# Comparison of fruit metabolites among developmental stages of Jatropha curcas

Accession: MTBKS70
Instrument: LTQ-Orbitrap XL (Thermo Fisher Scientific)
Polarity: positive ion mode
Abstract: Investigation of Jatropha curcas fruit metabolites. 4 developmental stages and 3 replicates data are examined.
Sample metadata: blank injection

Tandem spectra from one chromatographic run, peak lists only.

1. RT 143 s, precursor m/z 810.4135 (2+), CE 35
strong (>30%): 680.0651 736.5993
medium (5-30%): 665.8268 666.4950 681.0498 722.3497 723.1649 737.5384 787.8083 788.5174 801.8120 1065.4781 1164.4976 1165.4723 1221.5981
weak (<5%): 727.7506 793.1332 794.1041 994.4229 1066.5497 1166.5439 1222.5602

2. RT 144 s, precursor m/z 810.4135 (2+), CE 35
strong (>30%): 680.0176 736.5992 802.0121
medium (5-30%): 666.1071 681.0828 722.6594 737.5385 788.1224 793.1359 1065.3821 1066.5043 1164.4575 1165.4930 1221.4807
weak (<5%): 667.1580 723.5677 727.6650 794.0280 801.3083 994.2744 1166.5374 1222.5323

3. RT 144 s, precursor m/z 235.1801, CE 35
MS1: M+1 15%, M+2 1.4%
strong (>30%): 86.0394
medium (5-30%): 87.0666 166.0553
weak (<5%): 151.1040 167.0627

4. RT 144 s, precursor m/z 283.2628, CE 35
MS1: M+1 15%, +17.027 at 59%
strong (>30%): 247.2474 265.1371
medium (5-30%): 97.0515 109.0651 121.0707 123.1632 135.1174 149.1138 151.0767 163.1405 165.1671 177.1599 267.0325
weak (<5%): 83.1156 93.0426 111.1101 155.0713 169.1475 191.2175 224.9572 240.9738 253.2809

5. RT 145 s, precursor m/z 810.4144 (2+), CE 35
strong (>30%): 680.0211 736.3022 737.0894
medium (5-30%): 665.8408 666.6550 681.0198 722.3649 723.0817 727.7757 787.8646 788.6078 801.7288 994.3735 1065.3519 1066.4534 1164.4872 1165.4827 1166.5630 1221.5129 1222.5212
weak (<5%): 793.4235 794.0319

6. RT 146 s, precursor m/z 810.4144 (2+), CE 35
strong (>30%): 680.1000 736.5808
medium (5-30%): 665.9007 666.5376 681.1254 722.6080 737.5566 788.0809 793.6028 801.4160 802.0251 1065.4080 1164.4421 1165.5151 1221.4629
weak (<5%): 308.2914 727.9545 788.9761 994.4626 1066.4260 1166.4719 1222.6292

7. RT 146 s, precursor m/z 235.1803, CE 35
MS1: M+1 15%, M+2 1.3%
strong (>30%): 86.0609
medium (5-30%): 166.0797
weak (<5%): 151.0171 167.0160

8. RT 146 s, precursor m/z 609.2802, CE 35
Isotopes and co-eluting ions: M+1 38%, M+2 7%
strong (>30%): 397.3055 398.2730 448.1967 449.2115 578.2509
medium (5-30%): 195.0742 196.1644 236.1520 365.2336 366.2944 368.2347 369.2910 436.2252 437.2106 577.3356 592.3171
weak (<5%): 174.1273 237.2482 337.1951 434.2155 435.2589 593.2954

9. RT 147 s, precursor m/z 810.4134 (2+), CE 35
strong (>30%): 679.8741 736.5679
medium (5-30%): 665.8826 666.5425 680.5988 722.3347 723.0734 737.5764 788.0466 793.5342 801.4623 802.1734 994.4390 1065.4045 1164.4584 1165.5566 1221.4805 1222.5077
weak (<5%): 681.5810 727.9118 789.0540 1066.5098

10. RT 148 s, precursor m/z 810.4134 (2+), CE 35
strong (>30%): 736.6027
medium (5-30%): 666.1057 679.7965 680.4015 681.0032 722.6803 737.6469 787.8223 788.4426 793.6579 802.1037 1065.4475 1164.5104 1165.5474 1221.5522
weak (<5%): 667.0325 723.6547 727.7802 789.0939 801.4195 994.4243 1066.4313

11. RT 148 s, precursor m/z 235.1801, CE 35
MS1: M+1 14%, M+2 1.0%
strong (>30%): 86.0728
medium (5-30%): 87.0648 166.0990
weak (<5%): 151.1587 221.0443

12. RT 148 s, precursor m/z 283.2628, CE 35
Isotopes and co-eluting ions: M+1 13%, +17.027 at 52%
strong (>30%): 247.2254 265.1918
medium (5-30%): 95.0598 109.0579 121.1615 123.0327 135.0782 137.1061 149.1819 151.0748 163.2110 165.1408 177.1902 191.2427 266.9560
weak (<5%): 111.0696 124.9994 155.1082 169.2133 224.9952 241.1313 253.2965

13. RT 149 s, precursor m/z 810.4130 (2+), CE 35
strong (>30%): 736.6003
medium (5-30%): 666.0601 679.8454 680.5444 722.6364 737.5983 787.8608 788.5576 793.4219 801.8538 1065.4375 1164.4202 1165.5100 1221.5083 1222.5436
weak (<5%): 308.2837 681.6046 727.6420 994.4144 995.4282 1066.4702 1166.5586

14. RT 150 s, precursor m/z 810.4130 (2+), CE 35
strong (>30%): 736.6349
medium (5-30%): 666.1379 679.8042 680.5054 722.3699 723.1235 737.5787 788.1205 793.5446 802.0626 1065.4998 1164.5126 1165.5353 1221.4929
weak (<5%): 666.9811 681.4085 789.0704 801.3619 994.4019 1066.4648 1166.4614 1222.5962

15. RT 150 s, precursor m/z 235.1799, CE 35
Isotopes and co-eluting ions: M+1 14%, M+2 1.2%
strong (>30%): 86.0569
medium (5-30%): 166.1167
weak (<5%): 151.0464

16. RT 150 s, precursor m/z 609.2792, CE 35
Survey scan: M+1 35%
strong (>30%): 397.2410 398.2634 448.2465 449.2947 578.2269
medium (5-30%): 195.0782 196.1665 236.1660 365.2455 366.2094 368.1850 369.1464 435.5223 436.2284 437.2335 577.2063 592.2719
weak (<5%): 174.1901 237.1437 337.1932 434.2003 593.3117

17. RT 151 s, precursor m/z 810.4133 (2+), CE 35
strong (>30%): 679.8632 680.6161 736.3785 737.1516 1164.4727
medium (5-30%): 666.1056 722.6815 723.5939 728.0241 787.9146 788.5748 793.6871 801.3533 802.0179 994.4135 1065.5676 1066.5315 1165.4890 1166.4935 1221.5852 1222.5537
weak (<5%): 666.9295

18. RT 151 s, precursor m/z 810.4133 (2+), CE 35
strong (>30%): 680.1142 736.6078
medium (5-30%): 666.0892 681.1368 722.7006 737.6182 787.8020 788.5440 793.6895 801.7979 802.5082 1065.4436 1164.4867 1165.5171 1221.4897
weak (<5%): 667.1019 723.5416 727.9655 994.3531 1066.5195 1166.4115 1222.4359

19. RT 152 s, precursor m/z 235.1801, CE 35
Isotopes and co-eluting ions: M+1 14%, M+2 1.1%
strong (>30%): 86.0570
medium (5-30%): 87.0455 166.0672
weak (<5%): 150.9861 221.0523

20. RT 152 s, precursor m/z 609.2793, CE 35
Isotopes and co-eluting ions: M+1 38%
strong (>30%): 397.2493 398.2427 448.2224 449.3132 578.2861
medium (5-30%): 195.0499 196.1873 236.2382 365.2167 366.3025 368.2377 369.1920 436.2778 437.2289 577.1678
weak (<5%): 174.2042 224.1882 237.1805 404.1349 435.4650 592.3045 593.2511

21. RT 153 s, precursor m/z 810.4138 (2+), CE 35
strong (>30%): 680.0412 736.3370 737.1234 1164.5563
medium (5-30%): 666.0468 681.0274 722.5810 788.1051 793.3922 801.8502 994.4090 1065.3911 1066.3772 1165.4994 1166.4734 1221.5267 1222.5466
weak (<5%): 308.2236 723.5412 727.6181 789.0530 995.4988

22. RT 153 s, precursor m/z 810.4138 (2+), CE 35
strong (>30%): 680.0551 736.6089
medium (5-30%): 665.8156 666.7067 681.0523 722.5965 737.6219 787.9572 788.6194 793.7101 801.8100 802.5195 1065.3732 1164.4939 1165.4631 1221.5487 1222.5309
weak (<5%): 723.5209 727.7159 994.3731 1066.5857 1166.5220

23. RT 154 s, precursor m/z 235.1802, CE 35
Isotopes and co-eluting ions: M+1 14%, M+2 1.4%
strong (>30%): 86.0357
medium (5-30%): 87.0416 166.0851
weak (<5%): 150.9865

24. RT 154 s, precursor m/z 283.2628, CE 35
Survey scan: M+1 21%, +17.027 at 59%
strong (>30%): 247.2250 265.1908
medium (5-30%): 95.0416 97.1112 107.0718 109.0533 121.0985 123.1333 135.1211 149.1904 163.1925 165.2099 169.1542 191.2306 267.0628
weak (<5%): 81.0586 93.0088 111.0498 137.1632 155.1289 224.9688 240.9998

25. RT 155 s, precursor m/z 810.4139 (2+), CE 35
strong (>30%): 680.0980 736.5598
medium (5-30%): 665.8793 666.5124 680.9970 722.6053 737.5424 788.1163 802.0873 1065.4930 1164.5085 1165.5303 1221.5122 1222.5398
weak (<5%): 723.6538 727.7597 789.1035 793.6290 801.4596 994.4119 1066.5652 1166.5923

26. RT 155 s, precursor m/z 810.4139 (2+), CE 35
strong (>30%): 680.0436 736.5287 801.9246
medium (5-30%): 665.8380 666.5093 681.0822 722.5566 737.5400 788.1321 1065.4224 1164.4500 1165.4875 1166.4878 1221.4963
weak (<5%): 308.1817 456.1465 723.3875 789.1196 793.1588 994.4329 1066.5271 1222.5277

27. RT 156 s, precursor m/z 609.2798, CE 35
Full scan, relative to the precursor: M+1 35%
strong (>30%): 397.2477 398.2682 448.2896 449.2420 578.3354
medium (5-30%): 195.0785 236.1646 365.2084 366.2661 368.2578 369.2947 436.1537 437.2257 577.3575
weak (<5%): 174.2160 196.2191 224.1610 237.2736 337.3065 435.3305 592.3046 593.3442

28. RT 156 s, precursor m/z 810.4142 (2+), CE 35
strong (>30%): 680.0576 736.5596
medium (5-30%): 666.1248 680.9141 722.6601 737.5104 787.9080 788.5942 793.6137 801.9743 1065.4658 1164.4583 1165.5354 1221.4575 1222.5499
weak (<5%): 456.3478 667.1981 723.5546 792.8151 994.3364 1066.4757 1166.4617

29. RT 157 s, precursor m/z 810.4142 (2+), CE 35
strong (>30%): 679.7903 680.5079 736.2881 737.1053 801.9968 1164.4796
medium (5-30%): 666.1385 681.5753 722.3218 723.1371 788.1257 789.0917 793.5456 801.3508 994.3948 1065.3695 1066.5553 1165.5203 1166.4360 1221.5460 1222.5217
weak (<5%): 728.0125

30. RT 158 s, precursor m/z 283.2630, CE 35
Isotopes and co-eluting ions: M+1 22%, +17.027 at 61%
strong (>30%): 247.2222 265.1935
medium (5-30%): 95.0594 97.1228 107.0205 109.0952 111.0914 121.1485 123.0928 135.0731 151.0676 165.1268 169.0908 177.1036 191.1862 267.0517
weak (<5%): 93.0254 155.1918 183.1824 205.1894 223.0686 241.0420

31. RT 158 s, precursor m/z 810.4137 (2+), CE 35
strong (>30%): 680.0556 736.3290 737.0763
medium (5-30%): 666.0876 666.9529 681.1241 722.4118 723.1222 738.0508 788.1265 793.1901 801.8763 994.4559 1065.4451 1066.5010 1164.5094 1165.5637 1221.5454 1222.5256
weak (<5%): 728.0275 794.1411 1166.5161

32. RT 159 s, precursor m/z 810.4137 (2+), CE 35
strong (>30%): 679.8463 680.5391 736.3484 736.9493 737.5820 801.8106 1164.4841
medium (5-30%): 665.8438 666.5899 681.5092 722.6233 723.5699 727.8851 788.0772 788.8220 793.4764 802.5439 1065.4080 1165.4989 1166.5032 1221.5339 1222.5193

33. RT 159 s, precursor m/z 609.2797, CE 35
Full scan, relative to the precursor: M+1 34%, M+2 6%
strong (>30%): 397.2476 398.2744 448.3287 449.2634 578.2786
medium (5-30%): 195.0920 196.1789 236.2508 365.2990 366.2772 368.2045 369.2479 436.2249 437.2406 577.3804 592.2685
weak (<5%): 174.1684 224.1607 237.2855 434.2487 435.3831 593.2941

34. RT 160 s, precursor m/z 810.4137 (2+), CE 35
strong (>30%): 679.8707 680.5330 736.2883 736.9120 737.6751 1164.4465
medium (5-30%): 666.0544 722.3961 723.0218 723.6241 787.8170 788.6162 793.1513 793.9955 801.7802 994.4142 1065.4224 1066.4849 1165.4080 1166.5220 1221.5117 1222.5464

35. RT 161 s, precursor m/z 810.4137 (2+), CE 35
strong (>30%): 736.5927
medium (5-30%): 666.1160 679.8729 680.5474 722.3731 723.1360 737.5519 787.8735 788.5226 793.2300 801.4583 802.1080 1065.4543 1164.4626 1165.5242 1221.5106 1222.4949
weak (<5%): 681.5749 794.1393 994.3644 1066.4974 1166.5255

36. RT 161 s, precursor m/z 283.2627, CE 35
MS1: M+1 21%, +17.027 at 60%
strong (>30%): 247.2796 265.1678
medium (5-30%): 93.0854 95.0277 97.0471 107.1455 109.0814 111.0102 121.0830 123.1550 135.0705 137.1268 149.1364 151.1549 163.1050 169.1520 177.1964 191.2108 266.8959
weak (<5%): 155.1719 224.9062 241.0830

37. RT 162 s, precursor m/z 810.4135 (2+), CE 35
strong (>30%): 680.0671 736.3432 737.1589
medium (5-30%): 665.8502 666.6210 680.9907 722.6431 728.0389 788.1150 789.0439 793.2377 794.2589 801.8557 994.4207 1065.4160 1066.4512 1164.4818 1165.4766 1166.4869 1221.4895 1222.5869
weak (<5%): 723.6430

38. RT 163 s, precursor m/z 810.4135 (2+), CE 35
strong (>30%): 736.7118
medium (5-30%): 666.1541 679.8406 680.4973 722.5934 788.1128 801.8156 802.5465 1065.4431 1164.5355 1165.5524 1221.5134
weak (<5%): 308.1811 681.5245 738.0292 789.0829 793.4393 794.0560 994.4221 1066.4385 1166.4895 1222.5481

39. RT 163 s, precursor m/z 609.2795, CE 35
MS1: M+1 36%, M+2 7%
strong (>30%): 397.3024 398.2376 448.2047 449.2430 578.2770
medium (5-30%): 195.0919 196.1513 236.1448 365.2444 366.2633 368.2268 369.2354 436.2281 437.2535 577.2825
weak (<5%): 174.0526 224.0905 237.2240 434.1437 435.3189 592.3056 593.2676

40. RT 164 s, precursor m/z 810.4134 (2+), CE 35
strong (>30%): 680.5585 736.5466
medium (5-30%): 666.0597 679.7681 722.3994 737.5103 787.8510 788.4677 793.1977 801.9395 994.3638 1065.3792 1066.3796 1164.4418 1165.5098 1221.5498 1222.6267
weak (<5%): 667.0200 723.2293 789.2546 801.3254 1166.5236

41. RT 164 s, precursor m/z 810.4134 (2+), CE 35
strong (>30%): 736.5245 801.9771
medium (5-30%): 666.1355 679.8967 680.5423 722.6027 737.5424 788.0658 793.2487 1065.4146 1066.4622 1164.5853 1165.5566 1221.4747 1222.4833
weak (<5%): 308.2485 681.6535 723.5770 789.0899 794.0839 994.4800 1166.4558

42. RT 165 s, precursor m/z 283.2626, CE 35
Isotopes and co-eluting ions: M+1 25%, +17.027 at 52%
strong (>30%): 247.2939 265.1476
medium (5-30%): 93.0521 95.1146 97.1359 107.1347 109.1361 121.1334 123.1639 135.0663 137.1718 149.1702 151.1877 165.0830 169.0693 177.2201 266.8945
weak (<5%): 99.0989 111.0358 125.0269 155.1529 241.2545

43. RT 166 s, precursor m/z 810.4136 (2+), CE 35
strong (>30%): 679.8477 680.5394 736.3667 737.1406 1164.4802
medium (5-30%): 665.8973 666.5262 722.3951 723.1955 727.7269 787.8749 788.6171 793.2189 794.1329 801.7210 994.3653 1065.4541 1066.4513 1165.4977 1166.5056 1221.5669 1222.5476

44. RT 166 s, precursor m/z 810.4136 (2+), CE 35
strong (>30%): 680.0704 736.5813 802.1044
medium (5-30%): 666.1417 681.0073 722.4560 723.1317 737.5453 788.1060 793.5433 1065.4355 1164.5295 1165.5227 1166.5579 1221.6477
weak (<5%): 308.3064 727.7161 789.1040 801.3212 994.3630 1066.4316 1222.5667

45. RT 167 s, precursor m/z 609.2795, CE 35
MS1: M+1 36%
strong (>30%): 397.1979 398.2522 448.2342 449.2185 578.3954
medium (5-30%): 195.0809 196.1054 236.1099 365.2391 366.2629 368.2371 369.2311 436.2947 437.2202 577.4275
weak (<5%): 174.1701 224.1221 237.0815 337.1995 435.4636 592.2302 593.2981

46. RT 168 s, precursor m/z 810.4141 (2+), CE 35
strong (>30%): 679.8316 680.6406 736.3843 737.0650 1164.4663
medium (5-30%): 665.8465 666.5367 722.4401 723.0748 738.0121 788.2176 793.2047 794.0247 801.7694 802.4562 994.4097 1065.3973 1066.4856 1165.4882 1166.4875 1221.4602 1222.5461

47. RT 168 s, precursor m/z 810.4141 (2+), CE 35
strong (>30%): 679.8842 736.6083
medium (5-30%): 666.0922 680.5319 722.6916 737.6072 787.8671 788.5424 793.0507 801.7634 802.4729 1065.4260 1164.5271 1165.5466 1221.4696 1222.5651
weak (<5%): 667.0513 681.4535 723.5430 994.4753 1066.3931 1166.4707

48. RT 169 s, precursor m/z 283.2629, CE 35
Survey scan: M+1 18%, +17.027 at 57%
strong (>30%): 247.2432 265.1883
medium (5-30%): 95.0943 97.1322 107.1381 109.0894 121.1291 123.0791 135.0859 137.0690 149.1414 151.1353 165.0650 177.2143 267.0238
weak (<5%): 93.0811 111.1101 155.1762 169.1352 191.1892 213.1661 225.0717

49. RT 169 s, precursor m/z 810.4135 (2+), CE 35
strong (>30%): 679.7996 680.5174 736.4084 737.0651
medium (5-30%): 665.8535 666.5923 722.6313 737.9840 788.0978 789.1133 793.1447 794.0449 801.4186 802.0844 994.3409 1065.4537 1066.5216 1164.5149 1165.4689 1166.5559 1221.5052 1222.5382

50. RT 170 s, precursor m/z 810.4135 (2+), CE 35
strong (>30%): 680.0771 736.6130
medium (5-30%): 666.0749 681.0456 722.6118 737.5837 788.0854 801.8784 802.6151 1065.4553 1066.5508 1164.4868 1165.5619 1221.4694 1222.6228
weak (<5%): 667.0908 723.5816 789.0535 793.1297 793.7904 994.4302 1166.4896

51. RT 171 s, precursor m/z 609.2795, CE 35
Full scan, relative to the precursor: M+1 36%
strong (>30%): 397.2392 398.2202 448.2033 449.2350 578.2858
medium (5-30%): 195.0748 196.0999 236.1445 365.2358 366.2543 368.1931 369.2186 436.2491 437.2327 577.2255 592.3237
weak (<5%): 174.0495 224.2269 237.2072 337.2583 435.2616 593.2695

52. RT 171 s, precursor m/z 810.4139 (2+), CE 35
strong (>30%): 679.7759 680.6081 736.3747 737.1362
medium (5-30%): 665.8481 666.6504 722.5824 723.5424 728.0921 788.1214 789.1194 793.0226 793.8422 802.0120 994.3222 1065.4615 1066.4846 1164.4283 1165.5762 1166.5955 1221.5157 1222.5900

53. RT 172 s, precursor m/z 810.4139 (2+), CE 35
strong (>30%): 680.0858 736.3752 737.1588 801.7998
medium (5-30%): 666.1160 667.0458 681.1114 722.6620 787.7676 788.6329 793.5866 802.5913 994.4653 1065.4807 1066.4661 1164.5020 1165.5247 1166.5067 1221.5400 1222.6407
weak (<5%): 308.2522 723.6352

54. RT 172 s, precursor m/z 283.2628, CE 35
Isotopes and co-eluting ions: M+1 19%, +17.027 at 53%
strong (>30%): 247.2413 265.1870
medium (5-30%): 95.0699 97.0607 107.0975 109.0935 121.0708 123.1548 149.1441 151.0949 163.1392 165.1701 169.0522 177.1988 191.1982 267.1101
weak (<5%): 83.0293 93.0463 111.1020 155.1795 241.1325 255.0215

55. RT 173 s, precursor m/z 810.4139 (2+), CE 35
strong (>30%): 736.5873
medium (5-30%): 665.8482 666.5296 679.7772 680.3886 681.0181 722.6472 737.5319 788.0876 801.7742 1065.4397 1164.5344 1165.5781 1221.5181 1222.4778
weak (<5%): 308.2811 727.7468 789.1592 794.0165 994.3685 1066.3767 1166.6423

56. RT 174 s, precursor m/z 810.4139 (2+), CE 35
strong (>30%): 680.0439 736.6196
medium (5-30%): 666.0858 681.0512 722.7061 737.5432 788.1050 801.7720 802.4344 1065.4541 1164.3987 1165.5000 1221.5732
weak (<5%): 667.0411 728.1713 789.1144 793.2706 794.0937 994.3226 1066.5016 1166.5278 1222.5854

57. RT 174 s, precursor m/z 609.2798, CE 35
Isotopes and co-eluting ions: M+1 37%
strong (>30%): 397.2390 398.2289 448.2283 449.2263
medium (5-30%): 195.0539 196.0621 236.1752 365.2365 366.2028 368.2354 369.2458 436.2717 437.2723 577.4736 578.2962
weak (<5%): 174.1813 237.2206 337.2401 434.3114 435.3199 592.2859 593.2698

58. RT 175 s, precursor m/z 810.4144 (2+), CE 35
strong (>30%): 680.0362 736.2626 737.0886
medium (5-30%): 665.9236 666.5865 681.0964 722.7123 788.0087 788.9233 793.2509 801.7653 994.4562 1065.4407 1066.4579 1164.4780 1165.4763 1166.4717 1221.5127 1222.5829
weak (<5%): 308.2316 728.0789 802.5504

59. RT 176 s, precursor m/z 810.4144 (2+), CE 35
strong (>30%): 680.1036 736.4145 737.0557 801.8002 1164.4513
medium (5-30%): 666.0571 681.0823 722.5382 723.5577 738.0595 787.8630 788.4808 793.1484 794.0844 802.5884 994.4553 1065.4319 1066.4756 1165.5166 1166.5083 1221.5205 1222.5513

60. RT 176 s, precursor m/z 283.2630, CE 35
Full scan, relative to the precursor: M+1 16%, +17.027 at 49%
strong (>30%): 247.2222 265.2641
medium (5-30%): 97.0675 107.1418 109.1319 111.1003 121.0467 135.1026 137.1285 149.1910 151.1362 165.1922 191.1001
weak (<5%): 83.0473 93.1083 125.0916 155.0959 169.0946 183.0381 225.0774 241.0228 267.0412
